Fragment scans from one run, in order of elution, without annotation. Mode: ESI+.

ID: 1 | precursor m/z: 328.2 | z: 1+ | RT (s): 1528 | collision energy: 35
| mass | RA |
| :--- | :--- |
| 284.1 | 136 |
| 283.2 | 1000 |

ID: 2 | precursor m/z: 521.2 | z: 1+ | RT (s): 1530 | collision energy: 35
| mass | RA |
| :--- | :--- |
| 503.3 | 226 |
| 502.6 | 318 |
| 358.8 | 801 |
| 345.1 | 291 |
| 341.0 | 834 |
| 323.2 | 1000 |
| 311.2 | 932 |
| 220.0 | 371 |
| 163.0 | 368 |
| 161.1 | 595 |

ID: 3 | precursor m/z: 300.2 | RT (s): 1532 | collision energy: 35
| mass | RA |
| :--- | :--- |
| 283.2 | 1000 |

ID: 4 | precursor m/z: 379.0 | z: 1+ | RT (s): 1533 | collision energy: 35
| mass | RA |
| :--- | :--- |
| 311.9 | 310 |
| 310.9 | 141 |
| 309.9 | 1000 |

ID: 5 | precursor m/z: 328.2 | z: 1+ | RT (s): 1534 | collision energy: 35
| mass | RA |
| :--- | :--- |
| 284.2 | 127 |
| 283.1 | 1000 |

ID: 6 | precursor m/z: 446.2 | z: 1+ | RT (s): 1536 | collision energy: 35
| mass | RA |
| :--- | :--- |
| 350.1 | 144 |
| 349.1 | 1000 |
| 332.2 | 65 |
| 331.0 | 440 |
| 314.1 | 75 |
| 313.1 | 418 |
| 267.1 | 76 |
| 247.0 | 66 |

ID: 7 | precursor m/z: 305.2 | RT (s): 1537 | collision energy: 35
| mass | RA |
| :--- | :--- |
| 305.3 | 290 |
| 289.1 | 1000 |
| 288.4 | 287 |
| 286.9 | 281 |
| 286.1 | 714 |
| 259.1 | 158 |
| 208.2 | 167 |
| 184.1 | 248 |
| 144.9 | 213 |
| 142.1 | 975 |

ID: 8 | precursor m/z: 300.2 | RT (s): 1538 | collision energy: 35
| mass | RA |
| :--- | :--- |
| 284.2 | 56 |
| 283.1 | 1000 |

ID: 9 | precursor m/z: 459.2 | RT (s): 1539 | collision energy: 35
| mass | RA |
| :--- | :--- |
| 308.8 | 1000 |
| 291.1 | 57 |
| 147.1 | 310 |

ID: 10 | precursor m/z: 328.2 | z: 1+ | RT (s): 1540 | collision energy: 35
| mass | RA |
| :--- | :--- |
| 284.1 | 131 |
| 283.1 | 1000 |

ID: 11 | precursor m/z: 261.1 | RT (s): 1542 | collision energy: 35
| mass | RA |
| :--- | :--- |
| 261.1 | 645 |
| 244.1 | 257 |
| 243.1 | 186 |
| 242.2 | 330 |
| 220.9 | 154 |
| 220.0 | 440 |
| 218.9 | 204 |
| 215.1 | 153 |
| 126.2 | 142 |
| 98.1 | 1000 |

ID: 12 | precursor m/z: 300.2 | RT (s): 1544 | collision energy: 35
| mass | RA |
| :--- | :--- |
| 283.2 | 1000 |

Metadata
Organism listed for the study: Lotus japonicus
Mass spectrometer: LTQ-FT (Thermo Fisher Scientific)
Run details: tissue: leaf; ecotype: MG-20; organism: Lotus japonicus
Dataset: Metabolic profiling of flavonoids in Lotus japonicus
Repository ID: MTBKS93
